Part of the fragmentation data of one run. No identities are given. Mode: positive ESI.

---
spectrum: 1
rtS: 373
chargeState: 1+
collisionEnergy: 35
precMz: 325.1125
masses: [127.0235, 145.0219, 162.8865, 198.9553, 216.9716, 223.0765, 229.0633, 247.0332, 252.9593, 258.8624, 271.0131, 288.2379, 288.8793, 307.0574]
heights: [8, 12, 18, 2, 3, 3, 2, 4, 10, 17, 27, 27, 100, 7]

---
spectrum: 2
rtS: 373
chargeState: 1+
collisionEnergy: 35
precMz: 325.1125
masses: [127.1128, 144.9709, 162.9275, 216.9429, 222.9284, 247.0941, 252.9742, 257.9221, 258.7958, 270.9473, 287.9227, 288.7876, 289.9251, 306.9823]
heights: [7, 8, 15, 3, 2, 3, 9, 3, 14, 25, 14, 100, 4, 7]

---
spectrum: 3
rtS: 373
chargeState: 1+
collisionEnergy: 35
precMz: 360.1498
masses: [162.9460, 179.9812, 198.0443, 288.9990, 324.2629, 324.9172, 341.9894, 342.9514]
heights: [3, 11, 6, 7, 14, 100, 8, 3]

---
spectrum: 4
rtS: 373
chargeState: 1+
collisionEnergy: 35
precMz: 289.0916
masses: [99.0688, 109.1025, 126.9815, 145.0251, 155.0929, 161.0874, 163.0124, 181.0321, 198.8560, 200.0533, 208.1281, 211.1386, 222.9734, 241.0470, 243.0844, 253.0504, 271.0095, 272.1447, 279.9996, 280.9930]
heights: [2, 2, 22, 8, 2, 2, 4, 3, 2, 100, 2, 6, 5, 4, 2, 21, 33, 4, 3, 3]

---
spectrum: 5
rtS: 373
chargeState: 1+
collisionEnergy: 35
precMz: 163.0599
masses: [79.0660, 85.0375, 105.1046, 107.0351, 117.0118, 120.9466, 131.9718, 135.0088, 136.1244, 145.0967, 146.0953]
heights: [34, 2, 3, 54, 12, 5, 2, 100, 2, 29, 4]

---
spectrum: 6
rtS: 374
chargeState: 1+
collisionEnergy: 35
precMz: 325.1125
masses: [127.1191, 144.8889, 163.0988, 217.0568, 222.9400, 247.1010, 253.1350, 258.2316, 258.9119, 270.9969, 287.3107, 287.9843, 288.8327, 306.9485]
heights: [7, 11, 14, 2, 3, 3, 8, 4, 12, 28, 2, 9, 100, 7]

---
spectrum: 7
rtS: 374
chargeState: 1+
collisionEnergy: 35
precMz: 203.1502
masses: [70.1005, 88.1243, 96.0514, 113.9953, 116.0349, 117.0983, 126.0861, 138.1354, 158.1243, 159.2053, 168.0108, 185.1104, 186.0944]
heights: [8, 27, 2, 21, 42, 2, 4, 3, 100, 5, 7, 3, 6]

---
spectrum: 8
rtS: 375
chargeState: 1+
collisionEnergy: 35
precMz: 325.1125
masses: [127.1346, 144.9169, 162.9219, 216.9354, 222.9037, 247.0485, 252.9338, 257.7132, 258.7189, 270.9931, 288.2023, 288.9167, 289.9306, 306.9788]
heights: [7, 10, 17, 3, 3, 4, 10, 2, 16, 28, 26, 100, 4, 8]

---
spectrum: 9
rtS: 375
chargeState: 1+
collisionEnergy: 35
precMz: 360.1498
masses: [163.1055, 180.0080, 198.0735, 289.0002, 324.2390, 324.9300, 342.1143, 342.8371]
heights: [3, 9, 5, 7, 14, 100, 8, 4]

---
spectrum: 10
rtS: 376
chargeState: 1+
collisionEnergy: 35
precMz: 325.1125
masses: [127.0428, 144.9714, 162.8811, 199.0943, 216.9695, 223.1500, 229.0993, 247.0883, 252.9811, 257.7601, 258.7280, 270.9932, 287.2351, 288.2505, 288.9074, 306.9137]
heights: [8, 12, 19, 2, 3, 3, 2, 4, 9, 2, 16, 30, 3, 24, 100, 8]

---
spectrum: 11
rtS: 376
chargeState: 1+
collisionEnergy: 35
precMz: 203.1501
masses: [70.0216, 71.0207, 88.0179, 114.0683, 116.0349, 126.1035, 138.0856, 158.0958, 159.1146, 168.1092, 185.1113, 186.1083]
heights: [8, 2, 33, 12, 50, 4, 2, 100, 7, 6, 3, 5]

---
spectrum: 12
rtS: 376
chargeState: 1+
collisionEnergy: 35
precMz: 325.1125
masses: [127.0147, 144.9738, 162.9068, 217.0190, 222.9635, 247.0983, 253.0184, 258.1125, 258.8564, 270.9910, 288.0678, 288.8369, 289.8867, 307.0026]
heights: [6, 9, 15, 2, 3, 3, 9, 3, 13, 27, 17, 100, 2, 7]

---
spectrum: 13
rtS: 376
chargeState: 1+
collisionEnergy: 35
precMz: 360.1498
masses: [163.0839, 180.0605, 198.1356, 289.0160, 324.8484, 342.0967, 342.9525]
heights: [4, 8, 4, 7, 100, 8, 5]

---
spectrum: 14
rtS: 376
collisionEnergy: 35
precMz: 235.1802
masses: [86.0323, 88.0443, 106.0549, 217.0824]
heights: [64, 10, 24, 100]

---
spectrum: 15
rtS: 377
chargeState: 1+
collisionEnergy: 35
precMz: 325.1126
masses: [127.0484, 145.0309, 162.8988, 216.8756, 223.1341, 247.1748, 252.9940, 258.7106, 270.9597, 287.1332, 287.9735, 288.8077, 306.9127]
heights: [8, 12, 19, 3, 3, 4, 10, 16, 29, 2, 10, 100, 8]

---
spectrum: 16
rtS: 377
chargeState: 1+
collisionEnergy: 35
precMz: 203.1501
masses: [70.0275, 88.0646, 114.1034, 116.0371, 117.0777, 133.0458, 138.1726, 158.1073, 159.1909, 168.0050, 185.0478, 186.1266]
heights: [8, 37, 9, 51, 4, 2, 2, 100, 7, 3, 3, 5]

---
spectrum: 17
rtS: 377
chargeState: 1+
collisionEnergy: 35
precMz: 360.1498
masses: [144.9730, 163.0487, 180.0624, 198.0341, 288.7918, 324.8235, 341.9703, 342.9051]
heights: [2, 5, 7, 4, 8, 100, 10, 6]

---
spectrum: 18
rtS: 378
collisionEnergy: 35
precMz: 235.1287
masses: [86.0729, 88.0202, 106.0413, 217.1399, 218.0992]
heights: [47, 10, 25, 100, 4]

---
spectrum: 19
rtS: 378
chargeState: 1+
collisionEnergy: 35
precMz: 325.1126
masses: [127.1474, 128.1208, 145.0238, 146.0919, 162.9096, 163.9993, 217.0820, 217.9253, 224.0109, 236.1526, 253.9830, 258.7589, 272.0414, 282.1397, 289.7633, 308.1538]
heights: [6, 4, 9, 5, 7, 12, 2, 3, 2, 2, 6, 5, 30, 26, 100, 9]

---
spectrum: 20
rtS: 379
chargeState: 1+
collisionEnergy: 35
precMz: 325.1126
masses: [127.0513, 144.9270, 162.9028, 217.0061, 223.0647, 247.1297, 252.9375, 258.7944, 270.9880, 288.0164, 288.7991, 306.9698]
heights: [9, 12, 19, 2, 4, 4, 11, 16, 29, 14, 100, 7]

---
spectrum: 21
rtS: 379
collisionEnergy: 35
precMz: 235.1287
masses: [86.0455, 87.0569, 88.0415, 106.0328, 217.0936, 218.1944]
heights: [68, 4, 11, 25, 100, 5]

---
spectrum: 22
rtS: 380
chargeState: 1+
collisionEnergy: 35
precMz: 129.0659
masses: [82.9994]
heights: [100]

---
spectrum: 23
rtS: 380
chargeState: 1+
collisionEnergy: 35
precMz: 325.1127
masses: [127.1099, 145.1336, 162.9014, 216.8801, 222.9969, 247.1135, 252.9340, 258.7747, 271.0665, 287.9274, 288.8173, 307.0432]
heights: [9, 9, 20, 3, 3, 4, 10, 14, 25, 10, 100, 7]

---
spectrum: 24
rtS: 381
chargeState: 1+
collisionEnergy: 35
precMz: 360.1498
masses: [127.0824, 145.0123, 162.9462, 179.9755, 198.0771, 258.7292, 288.9828, 306.1468, 306.8630, 324.2753, 324.9560]
heights: [3, 4, 8, 8, 5, 3, 12, 2, 5, 34, 100]

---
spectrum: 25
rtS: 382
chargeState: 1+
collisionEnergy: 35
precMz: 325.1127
masses: [127.1257, 145.0021, 162.9836, 199.1359, 216.9507, 223.0531, 247.0708, 253.0050, 258.7100, 271.1242, 288.0464, 288.8321, 307.2005]
heights: [11, 14, 20, 2, 3, 3, 4, 9, 17, 25, 16, 100, 7]

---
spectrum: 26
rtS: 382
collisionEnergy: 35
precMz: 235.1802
masses: [86.0525, 87.0813, 88.0841, 106.0630, 217.1110, 218.0907]
heights: [100, 6, 5, 12, 48, 4]

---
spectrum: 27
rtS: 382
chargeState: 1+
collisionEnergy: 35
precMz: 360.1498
masses: [127.1572, 145.0869, 153.1085, 163.0560, 180.0453, 198.1397, 258.9120, 276.9165, 288.2205, 289.0577, 307.0138, 324.2125, 324.8815, 341.2615, 342.1360, 342.9108]
heights: [3, 3, 2, 5, 6, 4, 2, 3, 3, 13, 8, 30, 100, 2, 15, 39]

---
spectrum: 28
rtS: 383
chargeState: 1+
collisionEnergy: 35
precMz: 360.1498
masses: [127.0940, 145.0767, 162.9819, 180.0359, 198.0535, 289.0919, 306.2821, 306.9722, 324.1238, 324.8890]
heights: [3, 3, 5, 7, 5, 11, 2, 7, 21, 100]

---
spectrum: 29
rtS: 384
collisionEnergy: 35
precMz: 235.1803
masses: [86.0206, 87.0890, 88.1224, 106.1341, 217.1330]
heights: [100, 5, 2, 6, 26]

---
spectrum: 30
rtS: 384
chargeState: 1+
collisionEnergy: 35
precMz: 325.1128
masses: [97.0557, 127.1225, 135.0840, 144.9202, 162.8615, 198.9973, 216.8449, 223.0181, 229.1086, 246.9847, 253.0214, 257.8845, 258.7527, 270.9618, 288.2759, 288.9391, 307.0316]
heights: [3, 16, 3, 21, 33, 2, 4, 3, 2, 4, 9, 3, 20, 35, 34, 100, 11]

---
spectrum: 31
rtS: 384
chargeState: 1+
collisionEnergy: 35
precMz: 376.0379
masses: [307.9247]
heights: [100]

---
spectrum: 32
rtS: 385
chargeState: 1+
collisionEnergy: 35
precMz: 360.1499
masses: [126.9967, 145.1203, 162.9479, 180.0191, 198.1186, 258.8290, 288.2520, 288.9186, 324.1165, 324.8570, 342.7409]
heights: [4, 3, 5, 6, 6, 3, 3, 12, 26, 100, 59]

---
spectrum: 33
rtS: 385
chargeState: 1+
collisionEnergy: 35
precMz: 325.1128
masses: [97.0809, 127.0192, 135.0841, 144.9198, 163.0964, 216.9615, 222.9408, 229.1031, 247.0195, 253.1593, 257.8937, 258.7231, 270.9838, 288.1046, 288.9557, 306.9712]
heights: [2, 14, 3, 19, 25, 4, 4, 2, 4, 7, 2, 18, 31, 18, 100, 11]

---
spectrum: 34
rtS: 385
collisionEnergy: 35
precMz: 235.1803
masses: [86.0659, 87.0787, 106.1396, 217.1292]
heights: [100, 5, 3, 16]

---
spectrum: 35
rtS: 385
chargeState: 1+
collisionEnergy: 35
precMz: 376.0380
masses: [307.9547]
heights: [100]

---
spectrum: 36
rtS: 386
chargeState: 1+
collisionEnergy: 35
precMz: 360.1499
masses: [127.0947, 145.1174, 162.8913, 180.0479, 198.0848, 258.9132, 276.8616, 288.8033, 306.0314, 306.8187, 323.9660, 324.7747, 342.7885]
heights: [4, 2, 5, 6, 5, 3, 5, 15, 3, 8, 14, 100, 60]

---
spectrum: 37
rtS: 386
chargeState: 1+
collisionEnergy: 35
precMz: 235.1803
masses: [86.0719, 217.1948]
heights: [100, 10]

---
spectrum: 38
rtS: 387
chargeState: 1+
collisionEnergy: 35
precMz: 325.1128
masses: [97.0583, 127.0305, 145.0445, 162.8851, 216.9967, 222.9198, 247.0028, 252.9858, 258.7554, 270.9561, 287.9824, 288.8118, 306.9237]
heights: [3, 16, 22, 39, 3, 3, 4, 9, 17, 31, 14, 100, 9]

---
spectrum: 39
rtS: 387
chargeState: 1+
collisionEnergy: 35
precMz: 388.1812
masses: [127.0946, 134.1679, 144.9020, 163.0442, 206.2013, 208.1652, 226.2390, 247.0353, 252.9588, 257.7709, 271.0582, 288.7974, 306.8788, 324.1427, 324.8526, 342.7693, 367.0192, 369.8609]
heights: [46, 13, 36, 34, 2, 31, 20, 5, 3, 5, 8, 71, 15, 21, 100, 10, 10, 4]

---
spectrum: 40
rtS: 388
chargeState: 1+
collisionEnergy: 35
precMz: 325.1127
masses: [97.0369, 127.0568, 144.9164, 162.9107, 199.1363, 216.8965, 223.2211, 246.9897, 253.0934, 257.9290, 258.7735, 271.0029, 282.2039, 288.1984, 288.9192, 307.0936]
heights: [3, 14, 23, 39, 2, 3, 2, 5, 9, 2, 16, 36, 3, 26, 100, 8]

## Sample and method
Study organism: Cucurbita maxima
Mass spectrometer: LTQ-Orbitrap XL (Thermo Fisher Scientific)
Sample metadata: treatment: boiled; tissue: fruit; organism: Cucurbita maxima; isolate: KDRI2022_SE67_CM0001
Title: LC-MS analysis of boiled squash
Accession: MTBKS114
